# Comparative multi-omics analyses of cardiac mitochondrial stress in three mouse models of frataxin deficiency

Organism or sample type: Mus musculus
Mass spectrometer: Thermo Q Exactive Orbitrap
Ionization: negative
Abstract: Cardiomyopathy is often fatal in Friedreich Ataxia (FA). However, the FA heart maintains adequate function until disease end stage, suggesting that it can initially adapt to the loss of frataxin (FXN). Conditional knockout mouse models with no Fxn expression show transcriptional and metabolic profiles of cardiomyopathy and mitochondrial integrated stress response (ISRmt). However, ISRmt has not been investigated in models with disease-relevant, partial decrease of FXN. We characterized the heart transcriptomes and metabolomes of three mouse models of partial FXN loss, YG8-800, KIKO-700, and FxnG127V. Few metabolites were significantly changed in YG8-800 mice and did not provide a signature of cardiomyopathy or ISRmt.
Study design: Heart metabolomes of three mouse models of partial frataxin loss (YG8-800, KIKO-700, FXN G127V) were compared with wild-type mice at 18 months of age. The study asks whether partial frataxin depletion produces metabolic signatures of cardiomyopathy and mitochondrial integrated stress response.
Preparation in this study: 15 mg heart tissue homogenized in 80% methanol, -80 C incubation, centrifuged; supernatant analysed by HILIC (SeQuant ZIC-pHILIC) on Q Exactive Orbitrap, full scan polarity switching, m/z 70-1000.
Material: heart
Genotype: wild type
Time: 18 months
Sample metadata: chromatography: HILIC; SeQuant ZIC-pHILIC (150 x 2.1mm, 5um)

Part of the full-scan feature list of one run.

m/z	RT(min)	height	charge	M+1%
128.010	10.25	2.9e4	-	-
150.056	10.25	2.8e4	-	-
370.058	10.27	2.8e5	1	16
156.005	10.27	9.2e4	-	-
151.018	10.27	5.6e4	-	-
316.981	10.27	4.6e4	-	-
135.945	10.27	4.5e4	-	-
136.891	10.27	4.3e4	-	-
413.071	10.27	4.0e4	-	-
146.013	10.27	3.9e4	-	-
118.005	10.27	2.7e4	-	-
123.986	10.29	6.7e4	-	-
170.046	10.29	4.0e4	-	-
361.090	10.29	3.8e4	-	-
344.968	10.29	3.1e4	-	-
134.895	10.31	1.3e5	-	-
168.024	10.31	8.1e4	-	-
239.004	10.31	6.0e4	-	-
166.044	10.31	4.6e4	-	-
335.050	10.31	3.9e4	-	-
106.981	10.33	1.0e5	-	-
112.040	10.33	8.9e4	-	-
260.044	10.33	8.1e4	-	-
127.006	10.34	3.8e5	-	-
279.053	10.34	2.0e5	-	-
123.975	10.34	1.9e5	-	-
303.058	10.34	9.3e4	-	-
266.019	10.34	6.9e4	-	-
179.014	10.34	5.9e4	-	-
115.015	10.34	5.6e4	-	-
182.032	10.36	1.1e5	-	-
121.039	10.36	7.4e4	-	-
376.032	10.38	1.8e5	-	-
123.673	10.40	1.7e5	-	-
503.043	10.40	1.1e5	-	-
125.965	10.40	1.0e5	-	-
121.031	10.40	7.7e4	-	-
936.602	10.42	2.5e5	2	76
811.588	10.42	2.4e5	1	78
81.953	10.42	1.8e5	-	-
126.040	10.42	1.2e5	-	-
204.971	10.42	6.7e4	-	-
252.015	10.42	4.6e4	-	-
83.233	10.42	4.3e4	-	-
145.054	10.44	3.5e5	-	-
106.981	10.44	2.7e5	-	-
253.014	10.44	1.9e5	-	-
874.595	10.44	1.4e5	-	-
875.594	10.44	1.3e5	-	-
753.074	10.44	1.1e5	-	-
83.234	10.44	9.1e4	-	-
166.013	10.44	6.7e4	-	-
97.125	10.44	3.9e4	-	-
249.004	10.46	2.2e5	-	-
124.343	10.46	1.5e5	-	-
628.058	10.46	1.1e5	-	-
999.611	10.46	7.0e4	-	-
93.973	10.48	1.3e5	-	-
248.916	10.48	1.3e5	-	-
812.089	10.48	1.0e5	1	48
145.071	10.50	1.8e5	-	-
133.052	10.50	1.1e5	-	-
107.025	10.50	8.1e4	-	-
124.999	10.50	7.5e4	-	-
109.041	10.52	2.9e5	-	-
394.102	10.52	1.8e5	-	-
101.072	10.52	1.3e5	-	-
257.176	10.52	8.4e4	-	-
140.046	10.52	6.9e4	-	-
126.014	10.52	6.6e4	-	-
125.035	10.54	3.2e5	-	-
403.555	10.54	3.2e5	2	26
239.140	10.54	7.8e4	-	-
304.071	10.54	7.1e4	-	-
311.038	10.54	6.9e4	-	-
214.048	10.56	3.4e5	-	-
227.065	10.56	3.1e5	-	-
113.055	10.56	1.7e5	-	-
215.056	10.56	5.8e4	-	-
254.034	10.56	5.4e4	-	-
182.986	10.56	5.2e4	-	-
97.041	10.56	5.1e4	-	-
108.046	10.56	4.8e4	-	-
256.050	10.58	2.8e5	-	-
313.113	10.58	1.4e5	-	-
896.077	10.58	7.8e4	-	-
771.062	10.58	7.8e4	-	-
200.997	10.58	7.5e4	-	-
207.044	10.58	7.3e4	-	-
283.030	10.58	7.3e4	-	-
188.056	10.58	4.5e4	-	-
212.979	10.58	3.6e4	-	-
292.058	10.60	3.4e5	-	-
521.033	10.60	2.3e5	-	-
272.089	10.60	1.6e5	-	-
288.120	10.60	1.0e5	-	-
646.048	10.60	9.7e4	-	-
413.135	10.60	7.5e4	-	-
228.099	10.60	6.8e4	-	-
116.929	10.60	5.8e4	-	-
